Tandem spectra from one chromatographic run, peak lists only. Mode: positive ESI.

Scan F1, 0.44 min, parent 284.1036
97.032:11 97.108:11 115.951:12 132.098:9 135.026:16 150.095:7 152.054:100 153.061:9 164.926:9 173.963:7 174.039:16 189.000:15 243.034:8 247.019:10 253.087:9 265.078:9 267.101:7 284.107:14

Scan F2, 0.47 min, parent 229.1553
89.055:2 111.078:3 113.056:2 114.054:3 128.951:2 136.004:3 149.057:10 164.069:3 166.042:4 167.067:3 169.088:3 178.972:3 179.048:3 184.057:7 202.061:2 217.967:2 227.117:2 229.155:100

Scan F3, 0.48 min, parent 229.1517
86.066:2 105.029:2 129.036:2 142.084:3 149.058:9 150.055:2 155.040:2 155.990:2 166.049:3 168.074:3 178.056:2 184.057:5 197.046:2 210.085:3 211.098:2 213.067:1 223.036:1 229.154:100

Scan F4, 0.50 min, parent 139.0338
95.006:5 112.075:8 120.016:7 121.024:9 121.063:5 129.049:4 130.042:5 139.035:100

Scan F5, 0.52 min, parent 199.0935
99.025:7 111.112:6 117.926:8 131.000:6 134.950:9 139.036:7 141.054:8 152.074:5 153.052:15 154.060:8 159.029:11 161.047:8 181.103:6 183.100:9 190.986:6 191.020:25 196.143:16 199.094:100

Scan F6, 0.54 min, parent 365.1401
138.053:2 147.076:3 158.968:2 191.022:5 211.055:3 215.077:2 247.054:12 249.062:3 259.090:2 289.054:2 293.112:4 299.101:2 313.062:2 329.126:2 344.982:2 355.895:2 363.332:2 365.137:100

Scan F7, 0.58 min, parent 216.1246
95.048:6 97.061:5 109.104:7 112.075:8 113.056:100 114.059:9 116.967:6 124.997:7 143.997:6 144.102:6 153.031:5 155.071:9 169.059:7 173.033:5 177.039:7 185.046:7 186.988:6 216.125:66

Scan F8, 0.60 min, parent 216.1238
85.025:6 106.035:5 112.024:5 113.057:100 145.925:5 151.077:6 181.083:9 183.067:4 195.051:10 199.056:9 201.026:6 202.017:4 205.037:5 216.122:47

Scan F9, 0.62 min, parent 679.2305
244.102:5 245.102:7 278.895:4 293.052:5 312.862:6 315.119:6 337.104:74 338.106:10 339.109:6 365.138:100 366.138:37 367.145:6 367.184:5 422.132:5 426.871:4 475.565:4 517.985:6 648.876:5

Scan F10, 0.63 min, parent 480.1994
113.054:6 149.061:6 164.063:8 165.125:7 166.084:100 167.091:28 213.060:7 215.089:6 233.183:7 269.060:6 313.999:5 314.048:6 337.104:24 344.136:7 348.017:7 353.085:6 379.022:6 430.110:6

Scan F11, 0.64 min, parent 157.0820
87.077:9 97.017:6 99.045:8 111.040:6 111.077:13 124.999:14 125.035:8 129.088:6 133.035:9 133.974:12 137.056:10 139.003:8 139.081:15 140.079:7 146.028:6 146.043:9 153.954:8 157.080:100

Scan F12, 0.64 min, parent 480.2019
120.082:14 135.075:7 157.050:8 166.086:100 168.087:7 175.073:7 197.051:6 197.087:6 199.094:7 215.961:6 234.092:9 251.092:6 286.968:8 305.125:8 331.094:7 337.105:33 338.103:6 342.061:7

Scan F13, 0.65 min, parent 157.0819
79.050:5 86.965:4 96.048:6 97.024:9 111.042:5 115.076:5 125.004:18 128.949:5 129.052:4 133.044:3 139.034:7 139.069:7 141.055:4 157.082:100

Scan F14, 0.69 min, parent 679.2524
235.014:4 337.102:43 338.111:16 357.031:4 365.135:100 366.144:30 367.142:6 433.925:5 433.988:6 458.966:5 500.877:5

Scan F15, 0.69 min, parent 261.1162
113.059:65 123.045:56 144.932:74 164.907:59 165.088:65 168.977:62 183.044:100 194.984:59 198.085:82 201.041:88 206.988:59 208.091:50 208.885:50 216.123:71 221.024:97

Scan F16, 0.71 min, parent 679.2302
129.050:6 337.029:4 337.106:55 338.107:12 339.111:7 365.135:100 366.144:31 367.140:4 435.067:4

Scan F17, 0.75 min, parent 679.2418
337.106:30 338.108:17 365.089:5 365.138:100 366.143:21 405.064:4

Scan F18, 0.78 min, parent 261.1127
98.973:5 114.052:6 116.064:8 142.047:12 142.976:7 197.141:7 201.062:11 203.088:5 203.994:5 206.071:5 210.983:5 216.126:13 232.996:7 237.076:5 240.041:7 245.069:7 245.121:5 261.109:100

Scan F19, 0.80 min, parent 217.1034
105.030:13 110.061:6 126.089:8 136.917:4 146.038:8 146.055:8 151.027:7 158.072:7 177.009:8 191.053:7 197.035:8 200.999:6 203.068:4 217.103:100

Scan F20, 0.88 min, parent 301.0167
109.025:4 113.964:4 142.938:7 157.082:21 169.021:5 185.075:9 186.091:17 187.093:6 198.045:6 204.033:8 221.032:7 221.059:100 222.058:10 223.057:11 239.088:6 277.068:4 301.020:10

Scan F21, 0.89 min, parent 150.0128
83.081:22 105.033:100 107.036:29 150.013:80

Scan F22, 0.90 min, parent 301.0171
157.079:9 185.082:9 186.090:16 221.059:100 222.063:15 223.054:12 301.016:24

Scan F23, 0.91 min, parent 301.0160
147.066:4 157.080:7 185.082:6 186.091:21 205.043:5 221.059:100 222.061:17 223.057:20 301.018:21

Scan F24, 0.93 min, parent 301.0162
108.065:4 157.081:7 169.061:6 185.081:8 186.087:9 204.021:6 221.058:100 222.061:13 223.058:18 237.027:4 301.018:13

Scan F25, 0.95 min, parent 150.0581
105.031:100 117.089:30 131.932:15 132.001:18 133.108:21 137.013:22 150.059:92

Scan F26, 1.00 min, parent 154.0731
79.052:8 100.989:11 105.036:9 107.088:8 111.066:4 114.041:29 123.046:5 131.971:8 132.044:10 134.046:12 136.068:4 137.017:6 139.023:8 142.020:4 142.036:7 143.044:8 144.042:5 154.075:100

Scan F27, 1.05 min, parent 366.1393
157.082:16 160.073:6 189.055:9 205.016:8 207.030:6 209.965:10 225.059:7 229.028:7 233.080:100 234.084:6 243.113:8 277.101:9 319.157:7 328.147:9 338.973:14 341.142:9 364.112:6 366.142:94

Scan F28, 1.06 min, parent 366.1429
157.083:12 171.057:7 203.021:7 213.019:7 217.077:10 223.114:8 233.079:74 246.998:7 303.970:6 305.113:8 318.135:8 319.153:6 344.879:6 347.082:6 347.138:6 347.857:7 364.205:5 366.142:100

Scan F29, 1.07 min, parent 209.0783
105.030:24 116.007:6 126.048:10 143.949:6 149.060:100 163.075:7 179.070:6 184.030:6 191.952:8 199.054:6 209.080:71

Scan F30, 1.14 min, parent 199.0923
97.095:32 99.037:43 113.093:43 121.013:35 123.043:76 149.021:32 151.036:39 155.068:25 163.082:40 174.976:28 176.973:80 180.070:31 180.944:25 181.088:100 184.081:28 187.995:40 192.997:31

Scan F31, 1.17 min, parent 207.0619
105.031:17 133.098:5 178.043:7 182.973:5 189.075:8 190.126:7 192.101:5 196.066:6 197.010:6 207.064:100

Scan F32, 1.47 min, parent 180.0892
121.027:7 123.079:6 143.107:6 143.975:7 146.967:7 157.980:7 161.053:9 162.061:7 162.085:9 164.078:9 171.082:100 177.042:7 180.090:29

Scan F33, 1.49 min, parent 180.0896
95.045:7 125.092:5 129.019:5 138.956:4 143.103:6 150.060:8 155.039:7 156.081:6 157.070:5 157.983:6 161.008:4 161.060:6 161.094:5 163.039:9 169.065:7 171.083:100 180.089:57

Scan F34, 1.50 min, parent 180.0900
90.942:5 95.971:6 121.098:5 124.083:4 125.094:5 128.018:8 139.004:6 144.059:7 162.076:13 171.084:100 172.082:5 180.089:85

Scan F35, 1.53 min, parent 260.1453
84.045:9 125.088:9 131.030:9 143.105:18 144.992:12 147.980:10 171.084:100 172.952:9 178.984:13 180.092:73 194.908:11 195.097:8 197.995:8 198.043:11 199.055:9 217.075:28 231.083:11 244.119:9

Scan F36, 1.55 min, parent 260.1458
86.091:8 100.110:13 125.095:16 141.049:7 143.106:22 169.093:6 171.088:51 176.992:8 179.050:8 180.089:100 183.105:8 188.985:7 203.001:10 215.037:7 217.074:6 224.165:8 225.015:7 243.032:10

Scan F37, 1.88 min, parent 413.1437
115.095:10 149.057:6 151.038:7 183.108:9 211.088:12 227.124:8 233.074:8 234.067:7 239.087:6 245.018:9 283.024:8 309.031:9 311.027:11 319.113:7 334.096:7 409.030:8 411.127:12 413.142:100

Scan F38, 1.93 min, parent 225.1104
111.081:6 124.036:6 128.950:6 131.090:7 136.927:5 137.052:6 139.053:6 139.106:4 147.114:4 163.110:4 167.009:7 168.034:7 185.116:5 192.062:5 200.056:7 200.958:7 220.883:7 225.109:100

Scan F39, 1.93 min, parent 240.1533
89.054:65 90.072:8 133.083:100 151.091:10 155.069:18 155.963:9 163.040:8 163.075:52 177.119:9 181.046:8 191.037:13 193.050:11 195.124:25 196.121:11 215.073:10 222.081:7 225.075:7 240.149:21

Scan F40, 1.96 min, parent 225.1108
105.028:9 106.033:9 123.074:3 141.970:5 151.106:4 155.973:4 164.065:4 165.089:5 167.105:4 170.059:4 172.942:4 177.130:3 181.952:3 201.007:4 206.153:4 207.093:10 209.080:4 225.111:100

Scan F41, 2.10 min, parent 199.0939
93.066:5 95.085:5 99.031:6 111.035:6 125.059:5 134.040:6 135.943:6 138.067:6 153.086:5 156.960:6 158.961:6 175.046:10 178.985:5 181.084:30 182.010:7 183.101:15 184.055:5 199.092:100

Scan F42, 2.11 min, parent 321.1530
139.050:1 179.058:1 183.028:1 183.051:2 183.102:1 217.023:1 220.101:2 220.967:1 221.089:1 247.052:1 267.059:1 273.131:2 303.141:30 304.144:5 305.150:2 319.140:7 319.199:1 321.154:100

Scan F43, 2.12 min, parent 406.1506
104.066:7 151.038:11 163.041:4 303.086:100 304.090:16 305.088:4

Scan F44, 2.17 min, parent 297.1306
131.003:7 144.066:7 167.070:7 179.010:8 195.057:7 204.070:8 224.069:8 226.064:10 235.060:7 251.123:12 256.973:7 261.133:8 267.128:9 278.159:7 281.061:9 295.103:11 295.138:11 297.131:100

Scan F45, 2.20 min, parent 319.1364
107.065:1 141.056:1 143.027:1 149.065:2 151.066:2 161.047:2 195.034:2 213.134:2 216.992:2 217.043:3 232.009:1 261.131:13 274.082:1 283.116:1 300.160:1 308.095:1 317.169:3 319.137:100

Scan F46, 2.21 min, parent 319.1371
149.054:4 151.070:3 166.125:3 195.090:3 213.113:3 223.131:3 226.150:3 243.097:3 249.092:4 251.090:3 261.131:4 283.110:3 291.137:4 296.116:3 300.143:3 303.163:3 317.121:10 319.136:100

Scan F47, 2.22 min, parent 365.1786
165.087:2 167.067:3 181.048:3 182.058:2 202.042:2 209.083:2 249.120:2 253.072:2 277.080:2 283.071:2 319.113:2 329.101:2 347.169:35 348.168:4 348.206:2 351.178:2 363.190:2 365.179:100

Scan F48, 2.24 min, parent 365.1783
135.086:2 174.070:2 181.050:2 185.084:5 193.040:2 201.079:3 221.051:2 243.099:2 248.131:2 261.113:3 268.108:2 286.081:2 302.088:2 315.085:2 337.037:2 347.171:32 363.155:2 365.179:100

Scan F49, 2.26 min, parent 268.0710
125.057:38 143.101:45 153.045:43 155.038:58 176.995:77 178.083:52 179.070:47 189.083:42 209.113:100 214.059:40 217.036:43 224.161:58 226.123:52 233.087:40 241.990:75 246.055:67 251.119:82 257.035:42

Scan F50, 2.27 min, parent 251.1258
95.012:1 104.054:1 109.060:1 123.079:2 154.039:2 162.963:2 177.037:2 193.060:2 194.052:2 197.015:2 199.119:16 200.120:1 205.055:1 220.072:3 234.073:1 235.112:1 235.141:2 251.125:100

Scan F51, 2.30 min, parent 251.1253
109.057:4 124.044:4 139.003:4 150.097:4 166.126:4 175.075:5 191.042:5 204.048:7 205.076:7 206.080:5 208.103:5 219.069:4 221.022:5 229.072:11 235.091:4 241.045:5 249.064:5 251.125:100

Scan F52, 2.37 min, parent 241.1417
101.059:5 126.053:13 140.049:6 153.004:6 157.054:5 162.005:8 163.110:5 165.090:10 167.080:6 172.084:5 193.122:5 195.063:7 195.124:6 199.086:5 209.041:6 212.093:9 223.145:6 241.141:100

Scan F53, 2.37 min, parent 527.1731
249.109:12 251.125:20 265.133:7 267.121:20 268.119:8 281.134:5 283.158:28 296.087:5 297.131:12 309.137:6 323.152:8 329.084:5 337.108:7 351.092:8 367.136:9 375.159:5 383.140:7 527.174:100

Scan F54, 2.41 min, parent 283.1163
89.053:3 113.056:3 121.098:4 139.081:2 163.066:2 173.100:3 177.087:3 187.104:3 201.122:3 209.077:4 216.114:4 241.015:3 247.127:3 251.087:2 259.027:16 265.143:18 281.138:16 283.115:100

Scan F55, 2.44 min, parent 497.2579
156.011:3 181.047:4 209.085:3 271.029:9 281.104:3 281.132:3 283.153:13 284.159:5 295.115:3 307.112:4 309.146:3 310.134:2 337.108:3 453.194:4 479.240:10 480.247:3 495.197:5 497.258:100

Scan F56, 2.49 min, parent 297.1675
96.050:7 154.061:7 163.070:6 171.130:7 177.011:7 179.109:9 181.084:8 209.125:7 219.101:9 233.069:6 247.108:7 251.024:7 264.077:8 278.125:7 279.092:6 295.114:18 295.148:7 297.168:100

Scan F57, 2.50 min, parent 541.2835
151.037:28 169.046:4 181.049:10 225.110:10 249.113:27 271.117:7 281.138:13 283.150:21 284.161:7 293.145:4 309.132:4 313.092:4 337.106:22 338.108:6 497.225:5 523.274:9 539.177:17 541.283:100

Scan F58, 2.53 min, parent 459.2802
89.056:57 131.069:8 133.085:100 134.083:8 177.112:50 181.129:8 221.138:7 227.128:8 233.114:7 235.037:7 235.092:10 251.125:9 265.114:7 283.157:7 328.216:7 371.223:8 457.209:10 459.285:70

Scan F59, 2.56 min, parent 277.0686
79.056:7 107.088:7 116.092:6 127.110:7 129.050:19 133.098:5 135.081:4 141.088:5 145.066:4 165.052:4 175.076:4 177.079:5 213.077:5 215.093:5 227.097:5 233.065:5 275.174:5 277.069:100

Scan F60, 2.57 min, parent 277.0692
129.050:17 150.989:10 151.114:10 154.048:17 157.050:12 168.968:15 174.071:13 175.041:11 187.137:12 187.215:11 196.085:46 205.090:17 221.077:19 223.131:12 227.007:13 251.078:13 259.087:15 277.069:100

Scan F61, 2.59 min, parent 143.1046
79.055:5 81.066:10 83.081:43 97.099:77 107.085:12 125.095:100 126.093:6 143.105:68

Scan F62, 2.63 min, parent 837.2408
156.010:16 249.112:14 267.123:7 285.021:100 286.024:15 287.017:34 288.024:5

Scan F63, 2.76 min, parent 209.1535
95.083:9 99.080:10 109.093:11 123.077:18 127.109:14 133.099:18 135.079:10 149.058:49 149.129:16 151.069:23 151.107:31 152.115:9 167.067:23 167.149:11 173.127:14 191.141:41 194.120:9 209.152:100

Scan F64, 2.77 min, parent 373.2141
85.025:16 89.056:72 97.064:13 133.084:64 144.076:73 149.059:33 166.087:100 167.111:14 177.118:29 179.062:15 188.106:41 191.144:26 193.160:22 210.118:29 211.170:81 212.172:20 341.112:14 371.170:15

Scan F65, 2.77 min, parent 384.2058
133.083:3 144.078:2 151.071:2 166.092:2 177.106:1 183.096:1 188.104:2 223.097:1 223.127:2 249.153:2 267.122:2 280.155:4 365.196:2 366.162:2 366.208:2 381.695:4 382.199:6 384.206:100

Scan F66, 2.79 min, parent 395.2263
89.056:76 117.086:12 124.080:17 133.084:97 144.075:56 165.081:9 166.089:100 177.112:45 178.112:18 181.057:9 188.105:62 210.118:30 221.140:29 232.135:24 263.078:10 375.192:10 377.195:14 393.187:61

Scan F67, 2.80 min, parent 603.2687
227.059:5 245.070:12 263.080:10 415.164:100 416.169:21 417.171:5

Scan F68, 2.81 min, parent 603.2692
227.058:5 245.070:13 263.079:13 415.165:100 416.167:21 417.167:4

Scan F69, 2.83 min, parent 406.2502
80.049:15 87.040:9 89.056:63 102.065:13 124.079:24 131.068:7 133.084:100 134.088:5 146.094:10 155.097:38 175.100:5 177.112:62 199.122:11 221.139:15 353.220:5 387.148:5 404.173:5 404.208:5

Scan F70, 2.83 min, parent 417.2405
89.056:100 124.078:12 133.084:77 144.076:55 166.088:42 177.110:62 188.103:70 210.118:20 216.130:10 219.099:11 221.139:18 227.060:11 245.070:26 263.080:28 276.156:10 415.102:16 415.163:31 417.241:13

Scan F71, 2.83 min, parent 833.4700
81.029:3 131.086:2 181.048:2 247.134:1 317.174:2 321.194:2 386.239:1 393.194:1 515.318:1 710.835:1 753.321:2 758.688:2 772.504:1 814.479:2 829.456:1 829.513:2 831.230:8 833.470:100

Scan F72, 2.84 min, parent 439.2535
89.055:100 124.078:11 133.084:98 134.088:6 144.075:49 155.097:7 166.089:63 177.110:57 188.102:52 199.125:21 210.112:22 221.139:24 232.139:8 254.145:14 283.175:6 435.213:6 437.209:13 437.253:25

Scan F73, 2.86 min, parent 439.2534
89.055:88 90.058:23 133.084:100 134.083:25 144.074:52 166.089:66 177.113:61 181.049:21 188.105:44 199.124:25 210.112:44 221.136:46 232.130:29 243.150:26 254.146:34 283.174:20 437.242:86 439.259:57

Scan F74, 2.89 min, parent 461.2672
89.055:45 133.085:100 144.074:67 151.040:20 161.098:14 166.089:67 177.113:72 178.115:13 181.057:21 188.102:59 210.115:48 221.137:22 232.128:14 249.111:13 265.162:17 283.178:16 335.165:12 461.264:37

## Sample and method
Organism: Homo sapiens
MS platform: maXis
Sample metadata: material: skin; clinical group: healthy
Data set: DrugMetabolism
